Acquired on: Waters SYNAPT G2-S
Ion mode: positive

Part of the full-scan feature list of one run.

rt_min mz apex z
5.72 267.121 1.1e4 -
5.72 565.282 7.1e3 -
5.72 369.151 5.2e3 1
5.72 587.263 2.8e3 -
5.78 341.121 1.3e4 -
5.78 519.219 1.0e4 -
5.84 330.228 2.8e5 1
5.84 565.261 1.2e5 -
5.84 288.217 5.1e4 1
5.84 469.204 3.7e4 -
5.84 450.176 3.5e4 -
5.84 389.230 1.1e4 -
5.84 269.136 6.8e3 -
5.84 596.190 6.5e3 -
5.84 293.172 5.3e3 -
5.84 274.144 4.3e3 -
5.84 229.143 4.0e3 -
5.92 278.175 4.2e5 -
5.92 454.207 1.5e5 -
5.92 476.188 1.1e5 -
5.92 180.102 1.1e4 -
5.92 477.172 1.1e4 1
5.92 321.131 1.0e4 -
5.92 372.238 7.4e3 -
5.92 431.187 7.3e3 -
5.92 463.157 6.8e3 -
5.92 435.162 6.0e3 -
5.92 201.128 4.0e3 -
5.92 247.133 3.6e3 -
5.92 229.123 2.8e3 -
5.98 308.186 5.1e5 -
5.98 312.217 4.9e5 1
5.98 249.112 3.5e4 -
5.98 435.198 1.6e4 1
5.98 455.224 1.1e4 1
5.98 147.081 7.3e3 -
5.98 407.165 6.6e3 -
5.98 385.146 5.3e3 -
5.98 499.214 4.5e3 -
5.98 334.200 4.1e3 -
5.98 275.126 3.8e3 -
5.98 433.147 3.8e3 -
5.98 411.199 3.4e3 -
5.98 274.113 3.3e3 -
5.98 427.157 2.8e3 -
6.06 300.217 3.0e5 -
6.06 464.191 1.5e5 1
6.06 455.188 4.3e4 1
6.06 247.094 3.9e4 -
6.06 263.089 2.8e4 -
6.06 145.065 2.7e4 -
6.06 207.101 8.6e3 -
6.06 189.090 8.2e3 -
6.06 317.211 7.3e3 -
6.06 115.055 6.7e3 -
6.06 161.097 5.9e3 -
6.06 302.221 5.8e3 -
6.06 157.050 5.6e3 -
6.06 121.065 4.6e3 -
6.06 131.086 4.6e3 -
6.06 163.076 4.0e3 -
6.06 471.218 3.9e3 -
6.06 117.070 3.8e3 -
6.06 105.070 3.3e3 -
6.12 331.227 2.8e4 -
6.12 449.178 2.7e4 -
6.12 533.271 8.0e3 -
6.12 269.190 5.8e3 -
6.12 233.153 4.8e3 -
6.12 187.148 4.6e3 -
6.20 525.268 2.1e4 -
6.20 291.118 1.8e4 -
6.20 297.167 1.3e4 -
6.20 511.211 1.2e4 -
6.20 507.257 1.2e4 -
6.20 409.146 1.0e4 1
6.20 411.162 8.2e3 1
6.20 283.206 7.0e3 -
6.20 581.230 7.0e3 -
6.20 560.306 6.1e3 -
6.20 255.210 5.4e3 -
6.20 285.220 2.9e3 -
6.20 109.102 2.8e3 -
6.20 205.159 2.7e3 -
6.26 310.201 3.8e6 1
6.26 563.245 2.3e5 1
6.26 288.159 1.8e5 1
6.26 251.128 8.8e4 1
6.26 505.239 5.5e4 1
6.26 365.120 5.0e4 1
6.26 486.172 3.9e4 1
6.26 271.206 2.1e4 -
6.26 285.181 2.1e4 -
6.26 121.102 2.1e4 -
6.26 149.096 1.4e4 -
6.26 253.195 1.4e4 1
6.26 203.070 1.2e4 -
6.26 332.184 1.1e4 -
6.26 299.201 6.7e3 -
6.26 167.107 5.8e3 -
6.26 281.136 4.9e3 -
6.26 354.227 3.5e3 -
6.32 354.100 1.9e5 -
6.32 274.143 1.0e5 -
6.32 301.219 5.3e4 -
6.32 457.203 2.4e4 -
6.32 237.110 9.7e3 -
6.32 412.284 7.7e3 -
6.32 335.146 7.7e3 -
6.32 333.244 5.9e3 -
6.32 319.155 5.0e3 -
6.32 281.173 4.3e3 -
6.32 398.253 4.3e3 -
6.32 133.102 4.2e3 -
6.32 151.112 3.7e3 -
6.41 367.136 1.9e5 -
6.41 336.217 6.5e4 -
6.41 476.191 1.6e4 -
6.41 353.156 1.6e4 -
6.41 453.172 1.6e4 -
6.41 191.106 1.0e4 -
6.41 293.136 9.3e3 -
6.41 277.141 6.5e3 -
6.41 123.117 5.9e3 -
6.41 355.136 4.6e3 -
6.41 305.173 4.6e3 -
6.41 533.233 4.4e3 1
6.41 201.055 3.9e3 -
6.41 249.110 3.8e3 -
6.41 119.086 3.6e3 -
6.41 232.997 3.5e3 -
6.41 351.214 3.0e3 -
6.41 321.167 3.0e3 -
6.47 403.229 1.6e5 -
6.47 413.177 9.0e4 -
6.47 435.198 7.3e4 1
6.47 201.164 2.1e4 -
6.47 453.208 1.7e4 -
6.47 237.148 1.6e4 -
6.47 529.261 1.3e4 -
6.47 549.266 1.1e4 1
6.47 219.174 1.0e4 -
6.47 197.081 7.3e3 -
6.47 451.158 7.1e3 -
6.47 437.178 6.0e3 1
6.47 145.102 6.0e3 -
6.47 259.168 4.8e3 -
6.47 159.117 4.7e3 -
6.47 263.162 4.4e3 -
6.47 377.193 4.3e3 -
6.47 231.140 4.0e3 -
6.47 397.183 3.1e3 -
6.55 312.217 5.9e5 1
6.55 302.175 3.2e4 -
6.55 253.143 2.0e4 -
6.55 439.193 1.4e4 1
6.55 177.091 6.1e3 -
6.55 135.081 3.5e3 -
6.55 223.169 3.1e3 -
6.61 314.232 5.4e5 1
6.61 338.232 2.5e5 -
6.61 356.243 5.1e4 -
6.61 279.158 9.3e3 -
6.61 551.281 5.7e3 -
6.61 326.232 4.8e3 -
6.61 203.179 3.5e3 -
6.61 275.162 3.5e3 -
6.61 233.117 3.4e3 -
6.61 147.117 3.2e3 -
6.69 451.193 2.1e4 1
6.69 295.151 1.9e4 -
6.69 430.294 1.8e4 -
6.69 535.250 1.1e4 1
6.69 299.197 9.7e3 -
6.69 204.087 8.9e3 -
6.69 355.263 8.5e3 1
6.69 213.146 7.0e3 -
6.69 483.219 5.7e3 1
6.69 289.179 5.0e3 -
6.69 353.193 3.7e3 -
6.69 481.202 3.4e3 -
6.69 318.171 3.3e3 -
6.69 467.188 3.1e3 -
6.69 407.203 3.0e3 -
6.69 307.189 2.9e3 -
6.69 235.169 2.9e3 -
6.75 358.258 7.7e5 1
6.75 199.021 1.2e5 1
6.75 257.157 5.1e4 -
6.75 316.247 3.9e4 -
6.75 533.270 2.4e4 -
6.75 217.032 1.7e4 -
6.75 519.256 1.7e4 1
6.75 321.177 1.6e4 -
6.75 589.297 1.4e4 -
6.75 391.135 1.1e4 -
6.75 161.132 8.8e3 -
6.75 141.018 8.2e3 -
6.75 487.192 8.0e3 -
6.75 363.177 7.4e3 -
